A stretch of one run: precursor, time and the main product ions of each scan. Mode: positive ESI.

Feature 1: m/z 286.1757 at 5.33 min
strong (>30%): 175.063 186.056 286.179
medium (5-30%): 146.054 147.068 187.057 188.068 189.078 200.072
weak (<5%): 159.066 160.067 161.056 178.054 184.079 190.080 201.078 210.100 230.120

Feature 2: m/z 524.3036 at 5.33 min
strong (>30%): 211.134 357.192 381.260
medium (5-30%): 85.025 88.073 158.996 159.073 163.146 169.044 187.018 206.073 245.102 251.171 263.109 281.749 305.120 333.988 415.235

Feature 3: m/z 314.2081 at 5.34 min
strong (>30%): 175.060 189.079 245.110 264.123 314.212
medium (5-30%): 71.042 129.051 146.060 176.063 186.053 188.070 198.080 203.084 221.088 227.087 263.108 267.105 312.200

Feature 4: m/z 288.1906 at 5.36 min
strong (>30%): 175.061 186.055 188.070 286.181
medium (5-30%): 146.059 147.066 148.110 174.054 176.069 183.064 187.053 189.076 200.067 201.082 202.087
weak (<5%): 157.057 198.091 221.097

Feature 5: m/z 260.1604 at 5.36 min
strong (>30%): 260.164
medium (5-30%): 175.062 176.066
weak (<5%): 142.064 146.061 147.063 159.060 172.074 173.096 186.057 189.080 200.105 203.056 204.093 219.054 221.097 234.936 245.107

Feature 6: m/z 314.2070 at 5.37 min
strong (>30%): 146.058 170.096 174.051 175.063 186.053 188.070 245.104 263.119 312.200
medium (5-30%): 120.029 176.069 189.072 202.088 221.106 226.099 227.094 228.099 246.106

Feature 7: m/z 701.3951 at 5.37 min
strong (>30%): 315.104 409.294
medium (5-30%): 169.042 171.119 185.010 211.136 221.031 263.047 267.147 333.114 373.154 382.160 410.292 471.686 480.797 531.264 555.346 556.353

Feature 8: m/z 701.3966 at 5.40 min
strong (>30%): 315.107 409.291 503.240 701.406
medium (5-30%): 85.026 169.045 170.998 173.009 185.007 203.025 211.129 333.118 351.165 410.296 504.235 537.233 555.351 556.358

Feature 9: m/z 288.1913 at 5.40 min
strong (>30%): 175.063 186.056 286.181
medium (5-30%): 130.065 146.061 147.065 159.071 162.055 173.077 174.057 176.064 184.078 187.058 188.073 189.072 200.065 202.085
weak (<5%): 198.091

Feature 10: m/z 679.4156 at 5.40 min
strong (>30%): 153.127 163.146 171.138 181.158 199.168
medium (5-30%): 111.046 135.117 154.129 164.152 172.143 182.164 189.146 217.180 221.079 239.090 257.105 275.111 293.124

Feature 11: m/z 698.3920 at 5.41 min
strong (>30%): 315.106 409.293 503.245
medium (5-30%): 85.031 111.045 116.986 129.056 147.061 158.996 171.057 191.020 199.167 263.047 333.127 409.168 519.201 537.229 555.354

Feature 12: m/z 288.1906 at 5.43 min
strong (>30%): 175.063 186.054 286.181
medium (5-30%): 140.050 146.059 147.067 159.069 171.056 173.062 174.055 176.067 176.211 184.072 187.060 188.069 189.076 190.091 202.084

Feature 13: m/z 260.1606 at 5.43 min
strong (>30%): 175.063 260.165
medium (5-30%): 146.056 176.070 186.081 188.071
weak (<5%): 115.050 135.057 147.063 158.057 159.069 171.031 187.057 189.069 203.076 207.053 215.157 219.177

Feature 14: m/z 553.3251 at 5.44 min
strong (>30%): 211.128 357.187 407.274 553.333
medium (5-30%): 147.076 237.149 245.037 263.037 263.116 281.144 283.807 358.195 359.189 383.234 408.287 409.293 453.684 481.090

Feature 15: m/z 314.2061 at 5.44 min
strong (>30%): 146.060 172.074 174.054 175.060 186.055 188.068 202.083 212.045 227.099
medium (5-30%): 128.046 147.068 189.072 229.120 236.914 253.105 283.067 286.185 296.192

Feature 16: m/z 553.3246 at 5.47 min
strong (>30%): 211.128 357.184 407.273 553.331
medium (5-30%): 175.216 175.993 187.059 213.123 229.146 245.107 270.187 289.126 341.061 383.210 408.276 409.297 410.258 425.266

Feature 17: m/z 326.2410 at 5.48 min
strong (>30%): 159.062 172.072 184.074 185.080 221.103
medium (5-30%): 125.099 137.139 147.022 151.045 190.032 203.092 212.110 217.063 245.100 265.119 269.098 274.139 289.137

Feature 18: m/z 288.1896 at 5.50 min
strong (>30%): 175.062 186.055 286.181
medium (5-30%): 104.046 146.063 147.065 148.067 156.076 159.067 174.057 176.066 187.065 188.071 189.074 200.069 201.080 202.087 216.102

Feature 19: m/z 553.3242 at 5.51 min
strong (>30%): 211.131 263.045 357.190 407.276
medium (5-30%): 160.075 169.048 189.002 225.096 227.092 237.142 239.166 283.153 305.122 313.110 358.177 385.228 399.651 409.293

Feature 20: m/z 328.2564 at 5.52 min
strong (>30%): 159.065 172.079 185.088 271.126 326.245 326.385
medium (5-30%): 173.088 175.056 184.075 186.086 188.066 194.937 203.029 219.054 221.102 255.132 263.107 277.104

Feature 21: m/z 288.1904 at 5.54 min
strong (>30%): 147.068 175.061 186.054 188.070 286.179
medium (5-30%): 128.061 146.057 174.057 176.069 189.072 200.073 201.078 202.084 214.092 216.834 229.120 258.149 272.160

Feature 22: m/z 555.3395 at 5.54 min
strong (>30%): 211.132 357.186 407.276 409.290 553.339
medium (5-30%): 188.074 212.131 237.145 242.152 245.107 310.074 313.090 326.114 358.204 383.201 385.222 408.287 411.292

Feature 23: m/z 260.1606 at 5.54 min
strong (>30%): 175.061 260.164
medium (5-30%): 120.046 146.054 147.065 158.065 159.063 162.049 176.069 186.043 188.072 189.075 198.091 198.917 221.068 258.157
weak (<5%): 172.066 173.083

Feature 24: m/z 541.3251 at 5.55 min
strong (>30%): 395.273 541.333
medium (5-30%): 123.118 167.152 169.053 211.131 221.031 225.146 243.155 281.225 283.263 284.269 340.327 357.186 371.202 373.142 396.283 427.188

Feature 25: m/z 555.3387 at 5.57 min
strong (>30%): 211.131 357.188 407.274 409.287 553.333
medium (5-30%): 169.049 187.051 215.101 239.160 273.138 289.180 358.195 385.210 391.146 408.277 410.293 446.491 451.252

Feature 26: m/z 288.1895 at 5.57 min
strong (>30%): 175.060 186.055 286.180
medium (5-30%): 104.046 111.025 146.061 147.066 158.060 159.071 160.075 173.079 174.061 176.064 188.067 189.079 200.073 201.073 202.083

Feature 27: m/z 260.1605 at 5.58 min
strong (>30%): 146.058 175.063 186.052 188.067
medium (5-30%): 104.046 159.069 170.074 176.066 190.090 198.082 203.056 258.143

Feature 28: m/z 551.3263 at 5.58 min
strong (>30%): 211.129 357.187 407.279
medium (5-30%): 85.023 153.124 171.131 182.993 185.010 187.059 191.026 203.025 212.133 221.107 287.123 305.133 331.145 358.188 461.286

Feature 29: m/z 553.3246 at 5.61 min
strong (>30%): 211.128 357.189 407.275 409.289
medium (5-30%): 85.025 169.043 182.994 187.059 221.107 229.141 245.037 263.043 281.119 291.150 313.109 391.172 408.276 410.289

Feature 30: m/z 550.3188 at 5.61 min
strong (>30%): 153.128 203.018 211.134 357.186 407.276
medium (5-30%): 126.128 158.994 173.004 221.102 255.124 263.050 305.134 307.130 315.161 317.137 323.148 331.145 443.260

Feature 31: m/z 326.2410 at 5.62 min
strong (>30%): 159.068 172.076 326.244
medium (5-30%): 153.028 160.076 184.080 185.078 186.093 209.086 217.078 219.007 221.107 227.093 237.116 245.104 271.126 273.135 289.061

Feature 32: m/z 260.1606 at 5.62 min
strong (>30%): 146.060 175.059 176.071
medium (5-30%): 147.069 148.075 158.066 161.093 162.055 174.062 179.016 184.075 186.051 187.041 188.073 194.972 201.072 221.069 258.145

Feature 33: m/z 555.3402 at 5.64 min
strong (>30%): 211.132 239.165 357.187 409.292 553.336
medium (5-30%): 158.996 169.044 185.013 263.037 383.210 385.216 386.231 396.281 407.274 408.278 410.290 411.205 506.901

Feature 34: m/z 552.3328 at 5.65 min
strong (>30%): 187.070 211.131 357.190 385.216 409.289
medium (5-30%): 140.987 181.155 207.017 221.040 239.158 263.104 273.128 282.135 287.114 305.122 383.237 407.281 461.278

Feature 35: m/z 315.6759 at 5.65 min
strong (>30%): 175.060 188.065 202.090
medium (5-30%): 116.986 118.064 147.068 158.105 161.004 172.083 173.088 186.058 189.098 200.078 212.110 241.072 286.175 312.199 313.180

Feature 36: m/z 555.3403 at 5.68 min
strong (>30%): 211.130 357.187 409.293
medium (5-30%): 169.048 239.168 281.118 286.181 313.098 385.217 407.285 408.272 410.297 411.206 425.262 433.229 437.216 479.093 553.333

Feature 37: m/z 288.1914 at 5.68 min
strong (>30%): 286.182 288.195
medium (5-30%): 146.063 175.061 186.057 187.057 188.070 189.070 200.066 202.089
weak (<5%): 132.047 147.062 159.074 174.050 176.067 190.090 198.103 229.130

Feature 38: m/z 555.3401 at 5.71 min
strong (>30%): 211.130 357.191 409.290 410.289
medium (5-30%): 85.025 143.000 187.054 191.058 239.166 263.120 270.187 273.138 334.163 358.198 385.218 411.293 461.283 553.335

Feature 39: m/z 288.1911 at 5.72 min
strong (>30%): 175.064 186.054 286.180
medium (5-30%): 132.044 146.059 147.066 174.051 176.066 179.076 187.055 188.069 189.074 198.091 201.062 202.085 216.102 242.103 257.126

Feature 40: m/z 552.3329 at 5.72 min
strong (>30%): 211.130 239.162 357.189 385.222 409.287 410.289 443.272
medium (5-30%): 159.051 181.155 203.021 221.031 245.037 274.141 287.114 329.178 352.061 391.155 425.240

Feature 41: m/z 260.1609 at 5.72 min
strong (>30%): 175.060 260.164
medium (5-30%): 146.058 176.065 186.056 245.107
weak (<5%): 143.069 147.061 148.079 161.077 172.083 188.071 203.110 211.109 212.110 230.077 258.181

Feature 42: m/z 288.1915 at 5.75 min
strong (>30%): 175.063 186.055 286.180
medium (5-30%): 146.058 147.067 159.067 174.051 176.065 183.064 187.068 188.067 189.079 200.071
weak (<5%): 129.102 131.072 172.075 228.150 237.120

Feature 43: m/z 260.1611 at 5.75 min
strong (>30%): 175.061 260.165
medium (5-30%): 147.067 162.049 200.075 258.147
weak (<5%): 119.071 143.069 146.062 148.075 160.067 172.071 173.079 227.089 242.152 245.167 247.197 253.958

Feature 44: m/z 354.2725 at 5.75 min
strong (>30%): 172.076 173.078
medium (5-30%): 96.090 115.961 120.054 158.066 159.064 161.077 170.881 198.091 200.106 214.123 215.026 242.152 258.170 284.184 310.108 352.265

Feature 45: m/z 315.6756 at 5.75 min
strong (>30%): 159.077 161.053 174.054 175.065 176.061 186.041 188.074 212.919
medium (5-30%): 146.058 147.076 160.083 187.053 200.070 230.106 261.056 273.192 303.188 312.189

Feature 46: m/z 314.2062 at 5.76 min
strong (>30%): 123.061 132.081 146.063 147.061 173.088 174.054 175.071 185.045 188.074 201.078 217.097 226.120 312.194
medium (5-30%): 145.050 200.070 245.127 247.107 275.113

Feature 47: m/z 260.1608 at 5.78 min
strong (>30%): 147.068 175.062
medium (5-30%): 104.052 113.870 130.066 136.997 146.057 148.075 158.057 162.049 176.069 177.068 186.054 188.080 202.094 215.119 230.115 258.151

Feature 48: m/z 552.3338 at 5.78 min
strong (>30%): 211.127 331.148 357.190 409.289 410.294
medium (5-30%): 85.027 98.979 153.120 164.149 187.070 199.169 203.026 239.153 245.089 273.128 281.043 385.213 409.169

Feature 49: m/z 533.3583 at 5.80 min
strong (>30%): 153.127 163.148 171.137 181.158 199.168
medium (5-30%): 95.084 97.095 107.088 109.099 111.079 115.077 125.132 135.116 136.119 154.133 164.148 182.163
weak (<5%): 108.089

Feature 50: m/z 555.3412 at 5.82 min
strong (>30%): 211.131 357.187 409.291 555.349
medium (5-30%): 187.056 212.132 239.165 385.221 410.290
weak (<5%): 169.042 191.023 203.025 263.049 273.133 305.128 315.143 331.143 358.190

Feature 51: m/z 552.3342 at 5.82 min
strong (>30%): 211.131 357.190 409.290
medium (5-30%): 171.139 181.157 187.054 203.019 239.167 245.037 270.184 274.146 305.131 333.161 345.168 385.216 419.210 443.267 461.277

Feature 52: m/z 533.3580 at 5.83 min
strong (>30%): 153.127 163.147 171.137 181.158 199.168
medium (5-30%): 83.083 93.067 97.065 107.085 111.115 135.117 154.130 164.147 182.161 200.172
weak (<5%): 109.102 136.119 139.142

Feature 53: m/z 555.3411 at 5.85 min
strong (>30%): 211.129 357.189 409.292 555.346
medium (5-30%): 187.057 239.156 240.173 245.037 252.021 283.260 288.194 331.134 340.320 358.190 385.223 401.411 410.299 412.210

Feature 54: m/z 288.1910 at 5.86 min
strong (>30%): 175.062 286.181 288.195
medium (5-30%): 147.070 174.055 176.067 186.057 187.054 188.070
weak (<5%): 130.065 132.081 146.058 159.063 162.057 189.077 201.074 203.086 204.083

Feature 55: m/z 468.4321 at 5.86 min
strong (>30%): 311.294 368.351 369.355
medium (5-30%): 102.089 123.111 179.025 186.983 214.792 263.037 302.944 308.013 312.300 322.212 328.316 370.352 412.367 468.433
weak (<5%): 313.299

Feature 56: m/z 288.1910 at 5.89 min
strong (>30%): 175.062 186.054 286.180
medium (5-30%): 119.070 133.056 146.056 147.066 158.057 159.066 172.074 174.058 176.064 188.070 189.076 198.090 200.069 201.084 202.085

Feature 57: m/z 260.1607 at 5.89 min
strong (>30%): 175.062 260.164
medium (5-30%): 97.992 144.038 146.054 147.071 158.065 159.060 162.065 186.057 187.060 188.069 200.069 224.025 240.133 244.179 258.147

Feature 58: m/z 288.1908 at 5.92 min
strong (>30%): 175.062 288.195
medium (5-30%): 146.060 147.069 186.054 187.058 188.071 286.180
weak (<5%): 105.030 128.053 148.067 149.061 162.059 174.052 189.075 198.089 200.070 201.071

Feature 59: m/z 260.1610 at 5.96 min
strong (>30%): 175.062 260.161
medium (5-30%): 130.059 133.086 145.065 146.057 148.075 158.049 159.066 176.069 177.068 186.053 188.073 232.169 246.186
weak (<5%): 189.081 198.926 258.165

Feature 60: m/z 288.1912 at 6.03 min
strong (>30%): 175.062 186.055 286.176 288.195
medium (5-30%): 147.069 159.062 174.053 176.066 188.072 189.076 200.075
weak (<5%): 120.040 146.062 158.066 162.049 182.100 187.059 198.104

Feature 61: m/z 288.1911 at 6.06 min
strong (>30%): 175.063 186.055 188.073 286.179
medium (5-30%): 104.046 142.061 146.062 147.064 159.065 172.083 174.048 176.065 184.081 187.058 189.074 200.068 201.074 210.087

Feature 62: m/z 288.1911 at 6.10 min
strong (>30%): 175.062 186.053 188.069 286.180
medium (5-30%): 147.068 158.057 159.069 172.074 173.071 174.050 176.070 184.075 187.056 189.074 201.078 202.088 214.083 242.142

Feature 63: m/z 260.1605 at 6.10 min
strong (>30%): 147.067 175.067 258.147
medium (5-30%): 118.064 133.071 146.054 159.065 172.074 176.074 186.078 187.105 188.069 189.081 200.105 225.038 242.162 246.136

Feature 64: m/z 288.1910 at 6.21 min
strong (>30%): 175.060 186.057 286.183 288.194
medium (5-30%): 162.057 172.074 176.068 187.055 188.058 189.078
weak (<5%): 115.050 145.058 146.058 158.053 163.008 174.059 200.169 240.232

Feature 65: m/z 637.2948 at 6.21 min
strong (>30%): 337.025 393.092 581.239 582.252 637.300
medium (5-30%): 141.071 147.115 151.155 201.017 220.178 338.034 469.123 470.118 505.596 525.175 526.186 572.866 574.515

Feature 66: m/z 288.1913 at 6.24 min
strong (>30%): 175.064 186.056 286.181
medium (5-30%): 146.055 147.067 160.068 176.067 184.077 188.069 189.081 198.093 200.076 201.078 237.956 240.193 241.142 244.141 270.114

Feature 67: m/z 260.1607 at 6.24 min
strong (>30%): 175.062 260.164
medium (5-30%): 122.066 146.062 147.069 158.058 159.071 163.057 176.066 188.066 200.061 204.088 212.111 258.152
weak (<5%): 174.045 189.072 201.081 223.083

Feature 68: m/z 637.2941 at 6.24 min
strong (>30%): 337.020 393.086 525.176 581.238 582.241
medium (5-30%): 147.118 161.134 164.011 175.014 234.175 239.042 260.995 295.105 296.116 338.033 339.017 394.087 407.205

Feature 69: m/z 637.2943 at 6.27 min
strong (>30%): 337.024 393.087 525.181 581.241
medium (5-30%): 147.114 148.122 163.015 189.165 227.051 239.048 260.993 338.029 394.089 469.114 526.181 582.245 583.245
weak (<5%): 527.177

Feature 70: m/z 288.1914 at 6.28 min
strong (>30%): 175.061 186.053 286.177
medium (5-30%): 120.081 132.044 146.059 147.072 158.073 172.094 173.062 174.059 176.065 187.055 188.071 200.068 202.076 214.123 273.202

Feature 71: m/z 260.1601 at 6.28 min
strong (>30%): 147.068 162.057 175.062
medium (5-30%): 158.049 159.077 172.083 186.050 188.076 236.933 258.166

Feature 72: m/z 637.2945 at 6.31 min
strong (>30%): 147.114 337.027 393.080 581.238
medium (5-30%): 141.062 175.016 239.051 260.160 338.025 383.243 393.253 394.082 469.114 525.175 526.193 582.239 583.231 637.298

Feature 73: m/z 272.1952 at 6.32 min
strong (>30%): 159.067 172.066 175.063 184.080 188.067 203.028 270.187
medium (5-30%): 160.075 180.075 183.064 185.082 258.184

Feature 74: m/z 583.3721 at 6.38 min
strong (>30%): 239.163 385.223 437.323
medium (5-30%): 178.096 182.986 187.056 197.069 203.010 211.123 260.160 267.196 286.174 300.706 357.190 386.217 414.248 438.330 565.376

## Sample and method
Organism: Pseudomonas aeruginosa
MS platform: microTOF LC
Extract: ethyl acetate/methanol
Strain: PA14
Genotype: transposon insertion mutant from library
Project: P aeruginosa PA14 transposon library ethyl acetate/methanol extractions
